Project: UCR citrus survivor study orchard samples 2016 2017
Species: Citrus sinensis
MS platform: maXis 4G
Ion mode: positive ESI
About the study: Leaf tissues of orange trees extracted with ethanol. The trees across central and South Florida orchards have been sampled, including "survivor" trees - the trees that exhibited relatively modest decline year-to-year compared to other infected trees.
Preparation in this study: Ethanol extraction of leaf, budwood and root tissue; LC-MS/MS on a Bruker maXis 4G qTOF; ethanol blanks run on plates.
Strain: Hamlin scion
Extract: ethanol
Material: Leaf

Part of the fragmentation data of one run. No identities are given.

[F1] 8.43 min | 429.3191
-----
93.035  6
273.110  6
273.164  6
293.133  6
335.189  18
349.167  11
367.190  9
367.862  5
385.181  5
429.316  100
-----

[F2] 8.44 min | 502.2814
-----
97.028  7
284.138  7
293.136  7
313.267  7
349.168  9
367.181  13
374.156  18
374.668  8
385.188  8
502.281  100
-----

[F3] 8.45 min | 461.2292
-----
281.104  19
285.099  9
299.118  34
300.119  9
317.180  10
322.117  23
324.115  11
335.255  15
459.239  9
461.233  100
-----

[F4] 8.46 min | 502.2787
-----
229.074  6
247.083  17
287.116  7
331.160  7
349.169  13
367.182  7
374.164  12
374.659  12
385.192  13
502.280  100
-----

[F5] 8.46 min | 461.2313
-----
85.029  15
119.080  13
121.100  15
281.107  32
299.119  45
322.117  17
331.122  17
400.875  17
448.730  13
461.229  100
-----

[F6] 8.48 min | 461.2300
-----
182.033  9
281.107  23
299.113  36
322.118  29
331.144  9
335.183  18
399.423  10
430.827  12
459.241  20
461.233  100
-----

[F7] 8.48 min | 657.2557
-----
441.186  13
495.168  20
497.170  14
569.223  14
597.237  76
598.242  47
599.239  17
629.273  17
654.290  17
657.256  100
-----

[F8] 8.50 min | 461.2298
-----
299.119  26
322.110  57
331.119  37
335.261  26
337.113  29
406.501  24
415.374  26
426.804  29
459.191  25
461.230  100
-----

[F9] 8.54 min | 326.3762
-----
202.020  81
233.006  68
239.067  100
263.903  78
267.130  78
271.095  98
297.890  76
301.897  76
304.931  83
324.240  68
-----

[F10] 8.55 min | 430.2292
-----
283.122  11
301.903  7
347.162  10
365.161  9
390.199  8
421.223  100
421.732  48
422.224  9
423.223  8
430.231  13
-----

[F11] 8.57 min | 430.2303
-----
107.085  17
261.100  12
314.094  10
343.891  12
365.165  20
421.222  100
421.728  48
422.233  13
428.225  16
430.228  25
-----

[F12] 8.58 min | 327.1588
-----
84.958  29
145.125  27
156.057  26
212.086  30
229.085  24
239.072  28
249.093  30
279.986  24
291.919  31
327.159  100
-----

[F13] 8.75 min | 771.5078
-----
133.104  11
157.104  12
169.097  14
173.136  10
235.146  11
609.386  11
609.457  85
610.456  45
611.458  16
771.508  100
-----

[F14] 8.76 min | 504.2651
-----
229.081  18
273.102  18
284.125  16
329.894  16
367.183  33
450.825  19
455.739  24
482.475  16
502.284  23
504.269  100
-----

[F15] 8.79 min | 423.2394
-----
315.164  5
333.173  20
334.175  5
351.184  15
405.229  100
405.731  36
406.237  12
414.234  21
414.734  10
423.244  7
-----

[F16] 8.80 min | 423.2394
-----
259.206  8
276.129  8
333.174  25
351.180  12
372.208  8
405.229  100
405.730  28
406.239  9
406.736  7
414.237  14
-----

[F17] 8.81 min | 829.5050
-----
243.082  2
244.086  2
301.094  2
535.287  12
536.288  7
621.316  2
825.957  2
826.506  2
826.992  3
829.509  100
-----

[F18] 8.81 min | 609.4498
-----
145.102  17
161.130  15
301.076  15
390.351  16
517.399  29
547.214  14
579.256  22
591.444  29
607.253  66
609.452  100
-----

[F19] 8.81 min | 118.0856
-----
94.940  5
118.086  100
-----

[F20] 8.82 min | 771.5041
-----
211.148  10
227.181  5
479.157  5
517.404  6
591.431  7
609.453  100
610.454  28
611.465  9
769.485  4
771.511  60
-----

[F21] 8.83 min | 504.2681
-----
269.103  19
271.098  12
285.100  14
287.118  17
399.349  14
448.223  12
455.222  31
455.734  13
463.740  10
504.265  100
-----

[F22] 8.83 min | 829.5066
-----
275.202  16
379.914  14
465.211  12
535.295  17
659.349  11
663.331  11
680.629  12
772.324  14
825.976  16
829.519  100
-----

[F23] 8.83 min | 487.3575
-----
127.034  7
148.999  8
409.874  7
414.838  7
418.887  7
432.505  11
450.489  7
458.241  8
459.309  7
487.361  100
-----

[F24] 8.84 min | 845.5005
-----
313.268  5
465.210  8
535.280  14
675.722  5
759.367  10
759.433  71
760.430  21
761.432  8
827.496  16
845.505  100
-----

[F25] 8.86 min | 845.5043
-----
465.212  10
535.283  13
536.292  8
607.258  7
758.425  7
759.427  77
760.429  38
761.448  7
843.488  23
845.510  100
-----

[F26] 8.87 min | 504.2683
-----
165.000  13
200.978  13
273.103  20
303.110  14
349.171  12
365.154  12
367.168  16
455.238  17
502.292  14
504.266  100
-----

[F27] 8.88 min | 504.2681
-----
285.108  17
287.116  46
330.920  12
349.169  15
365.154  22
367.181  15
455.235  22
455.727  28
501.781  12
504.268  100
-----

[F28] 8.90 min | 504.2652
-----
189.005  21
193.126  20
256.888  26
287.115  50
290.903  27
335.188  25
367.180  34
455.225  100
456.231  22
502.282  26
-----

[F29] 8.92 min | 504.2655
-----
97.029  47
237.090  48
285.104  42
287.119  61
363.140  46
367.167  42
398.855  47
455.187  47
455.229  100
463.719  43
-----

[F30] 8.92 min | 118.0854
-----
96.990  8
118.086  100
-----

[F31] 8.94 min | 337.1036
-----
170.962  12
217.157  14
227.185  12
231.891  13
279.092  17
296.332  15
314.125  16
321.196  13
326.930  17
337.104  100
-----

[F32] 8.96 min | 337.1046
-----
181.006  8
216.131  7
243.007  7
277.137  9
280.895  7
282.702  8
296.689  10
303.156  7
308.922  9
337.103  100
-----

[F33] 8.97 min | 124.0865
-----
84.959  23
102.978  9
113.962  4
124.085  100
-----

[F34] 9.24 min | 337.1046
-----
192.083  8
210.992  9
248.935  8
270.978  9
277.884  8
293.975  9
295.846  8
308.908  14
321.048  9
337.108  100
-----

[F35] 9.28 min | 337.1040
-----
250.946  8
258.982  10
261.785  11
275.885  8
277.183  7
295.887  9
304.984  10
308.903  8
313.211  7
337.103  100
-----

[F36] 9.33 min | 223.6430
-----
131.000  34
149.014  47
158.967  9
167.020  17
193.052  9
194.988  12
203.130  35
208.939  9
212.133  100
218.075  11
-----

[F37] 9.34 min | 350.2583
-----
149.014  29
287.079  15
295.195  36
301.168  18
313.208  24
313.274  30
316.026  18
331.214  60
345.032  15
350.254  100
-----

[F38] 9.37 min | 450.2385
-----
81.037  6
153.028  7
177.117  7
181.054  7
192.076  6
281.100  19
299.111  24
322.108  6
331.120  6
450.238  100
-----

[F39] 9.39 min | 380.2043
-----
99.046  5
119.087  4
185.046  4
263.093  11
281.106  21
299.065  4
299.114  58
300.118  9
335.187  6
380.203  100
-----

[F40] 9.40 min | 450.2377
-----
133.090  12
239.149  17
241.217  10
281.110  12
322.115  18
359.272  13
401.859  14
418.440  12
425.443  11
450.236  100
-----

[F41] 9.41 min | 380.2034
-----
79.053  4
101.022  4
217.079  5
263.097  8
281.103  17
299.116  56
317.171  4
335.183  6
335.257  6
380.202  100
-----

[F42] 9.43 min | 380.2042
-----
263.094  7
281.107  11
282.110  2
299.115  24
300.123  2
317.179  4
322.126  2
335.191  7
335.259  4
380.205  100
-----

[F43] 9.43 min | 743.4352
-----
335.261  2
380.200  2
465.207  7
519.295  7
520.291  4
542.400  2
740.431  3
740.929  2
741.433  2
743.434  100
-----

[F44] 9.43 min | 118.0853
-----
76.930  7
94.943  5
96.995  9
100.956  11
118.083  100
-----

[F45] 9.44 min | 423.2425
-----
85.029  9
183.042  10
309.889  9
332.131  9
335.187  11
349.167  15
359.200  11
367.177  27
390.886  9
423.240  100
-----

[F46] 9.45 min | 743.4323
-----
336.256  2
337.278  2
465.210  7
519.300  6
520.297  3
524.788  4
544.690  2
560.402  2
740.933  2
743.434  100
-----

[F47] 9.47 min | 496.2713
-----
259.209  10
333.169  31
335.186  12
335.258  14
351.187  23
487.262  100
487.766  92
488.269  19
493.274  10
496.268  23
-----

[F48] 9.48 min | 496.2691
-----
121.101  6
259.202  7
277.216  7
333.171  23
335.185  9
352.186  6
487.264  100
487.767  67
488.268  18
496.273  17
-----

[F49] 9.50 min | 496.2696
-----
158.996  7
219.021  6
277.220  7
317.184  8
333.170  19
335.188  16
487.264  100
487.767  67
488.267  21
496.269  14
-----

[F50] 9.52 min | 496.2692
-----
315.166  7
333.173  24
335.187  25
336.193  6
348.150  6
454.246  8
487.261  100
487.767  34
488.261  16
496.273  11
-----

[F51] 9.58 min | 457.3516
-----
229.148  10
240.920  6
319.202  4
320.821  4
369.320  5
387.094  5
395.849  4
400.032  7
405.079  6
457.349  100
-----

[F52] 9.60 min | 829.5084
-----
243.086  2
349.164  3
452.789  2
479.722  2
519.292  6
551.281  4
552.280  3
609.421  2
628.464  2
829.505  100
-----

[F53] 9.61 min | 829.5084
-----
261.219  3
367.184  3
367.245  3
519.291  9
520.288  4
545.024  3
551.282  4
552.280  4
825.970  3
829.505  100
-----

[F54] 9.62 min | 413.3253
-----
243.096  10
247.132  9
267.991  10
288.845  8
300.873  10
351.209  10
365.997  10
371.853  10
406.730  9
413.322  100
-----

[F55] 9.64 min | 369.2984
-----
101.063  17
181.124  13
229.889  11
305.377  11
309.135  12
322.934  14
339.364  11
344.803  13
351.219  12
369.300  100
-----

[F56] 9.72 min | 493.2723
-----
145.048  25
273.093  25
311.070  18
313.266  21
349.166  48
365.659  16
367.178  38
421.929  15
444.251  29
493.279  100
-----

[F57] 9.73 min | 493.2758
-----
273.101  7
349.170  16
365.116  8
365.154  42
365.657  13
367.183  25
368.182  8
444.234  9
445.240  7
493.272  100
-----

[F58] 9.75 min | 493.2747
-----
191.034  18
273.102  16
287.118  20
313.271  19
331.161  18
349.167  44
365.153  37
365.664  16
367.175  36
493.273  100
-----

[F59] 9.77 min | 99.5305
-----
86.989  37
88.021  35
96.011  37
97.008  100
-----

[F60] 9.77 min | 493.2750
-----
191.038  11
269.103  14
287.120  27
316.116  13
349.168  14
365.154  21
367.177  18
444.238  12
444.744  14
493.270  100
-----

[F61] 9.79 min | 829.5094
-----
135.116  4
313.272  6
333.199  5
335.256  4
507.407  8
519.291  8
520.296  4
551.283  10
825.961  4
829.510  100
-----

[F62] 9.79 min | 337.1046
-----
81.068  11
238.744  10
256.910  7
265.749  8
292.045  11
306.890  8
308.916  7
321.213  8
333.876  8
337.104  100
-----

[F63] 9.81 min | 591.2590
-----
459.256  4
473.230  4
474.239  3
485.239  4
487.248  11
488.256  4
531.237  4
532.233  4
589.249  9
591.262  100
-----

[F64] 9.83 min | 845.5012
-----
111.076  9
121.079  9
196.103  10
297.151  9
339.184  9
519.307  16
744.667  9
759.421  33
808.008  14
845.505  100
-----

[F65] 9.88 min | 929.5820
-----
159.119  14
269.171  16
313.271  58
413.219  28
507.406  100
508.413  36
587.467  16
605.477  15
651.446  21
669.461  16
-----

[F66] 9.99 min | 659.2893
-----
221.142  9
312.331  10
326.935  7
422.225  8
460.416  8
500.031  7
506.042  8
513.747  8
656.404  13
659.287  100
-----

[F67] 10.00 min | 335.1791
-----
105.035  9
159.026  13
203.021  23
221.003  9
241.217  29
261.066  15
279.079  10
301.125  9
308.898  15
335.178  100
-----

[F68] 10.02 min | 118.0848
-----
76.931  13
101.056  7
116.029  8
118.085  100
-----

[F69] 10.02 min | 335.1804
-----
97.099  17
159.035  13
186.022  10
221.031  13
235.091  16
241.215  19
245.141  16
261.063  15
308.910  15
335.176  100
-----

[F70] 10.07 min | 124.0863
-----
85.044  8
124.086  100
-----

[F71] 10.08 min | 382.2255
-----
117.138  14
242.951  11
257.081  11
267.835  10
331.213  100
332.213  19
338.994  11
356.805  14
360.241  15
379.682  12
-----

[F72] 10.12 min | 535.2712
-----
420.231  3
433.202  11
434.246  4
435.260  4
447.216  14
448.219  4
506.225  3
507.272  11
508.274  5
535.270  100
-----

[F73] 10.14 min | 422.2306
-----
99.051  47
148.937  43
189.033  39
283.091  41
288.988  45
291.110  40
313.200  40
335.257  43
347.146  92
365.157  100
-----

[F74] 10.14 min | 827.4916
-----
137.141  3
205.120  3
275.204  4
335.264  11
349.226  3
366.236  5
519.292  17
626.452  4
825.970  15
827.489  100
-----

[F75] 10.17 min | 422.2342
-----
220.092  9
227.040  11
258.092  10
317.946  9
331.214  13
335.186  9
347.157  10
364.343  8
365.167  21
422.232  100
-----

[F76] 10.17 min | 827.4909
-----
223.127  5
292.198  5
313.274  4
422.234  4
519.301  13
549.266  4
626.460  4
693.945  4
825.965  7
827.495  100
-----

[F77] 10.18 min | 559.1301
-----
207.010  3
223.068  2
372.096  4
373.090  3
394.843  3
510.163  2
518.997  3
536.226  3
557.245  5
559.133  100
-----

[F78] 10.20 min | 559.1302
-----
225.052  2
275.097  3
297.081  2
301.060  2
341.240  2
373.097  5
415.870  2
469.822  2
505.107  2
559.129  100
-----

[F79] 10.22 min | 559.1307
-----
225.057  8
238.897  4
246.932  4
301.055  7
303.024  5
371.102  4
378.807  4
457.143  4
518.926  5
559.132  100
-----

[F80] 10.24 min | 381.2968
-----
76.928  12
240.152  14
279.047  11
303.063  13
316.792  18
338.351  21
349.276  12
359.245  25
378.808  37
381.294  100
-----

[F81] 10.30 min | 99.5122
-----
82.061  23
88.023  22
97.008  100
97.028  8
98.009  23
-----

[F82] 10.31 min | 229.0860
-----
141.979  6
175.043  6
185.062  5
186.063  5
186.976  14
187.035  5
200.953  12
208.059  6
213.057  5
229.083  100
-----

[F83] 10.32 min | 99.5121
-----
88.003  33
88.022  34
92.945  12
97.010  100
97.033  29
-----

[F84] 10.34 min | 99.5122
-----
92.950  22
97.010  100
-----

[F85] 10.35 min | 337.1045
-----
131.070  6
149.024  6
198.004  9
212.833  6
295.884  6
297.321  9
311.880  8
315.104  12
331.887  12
337.108  100
-----

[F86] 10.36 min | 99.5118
-----
87.996  39
97.009  100
97.028  64
98.005  61
-----

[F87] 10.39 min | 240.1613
-----
85.100  11
109.101  10
131.001  32
149.011  37
167.021  54
185.040  12
208.137  14
217.145  73
218.148  13
226.148  100
-----

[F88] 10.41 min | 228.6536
-----
141.072  45
149.008  73
162.845  64
163.968  66
181.973  61
199.040  60
208.141  100
209.198  48
214.058  61
217.145  87
-----

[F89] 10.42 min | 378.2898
-----
85.098  10
223.051  20
245.160  17
267.266  9
341.233  16
341.299  7
359.246  31
359.318  5
360.248  4
378.289  100
-----

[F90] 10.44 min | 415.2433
-----
259.205  17
277.218  20
317.179  15
333.172  40
335.190  24
351.181  15
373.209  16
406.237  100
406.739  61
415.237  16
-----

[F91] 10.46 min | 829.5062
-----
335.260  8
465.208  7
519.286  17
520.296  5
743.435  90
744.438  37
745.443  7
811.496  10
812.505  5
829.507  100
-----

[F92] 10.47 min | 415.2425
-----
277.213  7
317.180  14
333.172  18
335.191  12
351.185  9
373.214  8
406.237  100
406.740  41
407.241  7
415.243  12
-----

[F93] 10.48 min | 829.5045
-----
313.272  8
465.209  12
466.216  9
519.292  13
743.435  95
744.431  33
745.432  8
825.990  8
827.484  13
829.505  100
-----

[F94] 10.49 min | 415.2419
-----
259.203  9
277.216  10
317.178  31
333.170  17
335.190  46
351.180  8
406.238  100
406.740  52
407.242  13
415.242  12
-----

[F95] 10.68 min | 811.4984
-----
275.201  14
374.212  7
519.287  7
535.786  7
610.460  8
649.443  10
807.523  39
808.531  42
809.525  9
811.498  100
-----

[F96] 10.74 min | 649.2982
-----
431.182  5
475.185  5
502.214  5
547.270  6
575.269  28
576.267  14
577.277  9
621.292  8
646.385  6
649.304  100
-----

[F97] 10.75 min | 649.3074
-----
419.222  7
433.205  6
475.214  6
502.796  7
547.272  10
549.293  7
575.278  9
576.264  10
577.276  9
649.300  100
-----

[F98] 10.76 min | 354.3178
-----
85.047  12
95.012  21
171.999  12
279.345  13
285.266  13
315.893  22
331.308  64
332.831  12
352.239  12
354.320  100
-----

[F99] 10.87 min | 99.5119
-----
78.999  30
88.004  62
96.969  11
97.011  100
-----

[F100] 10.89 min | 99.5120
-----
76.927  13
88.002  27
97.010  100
98.005  14
-----
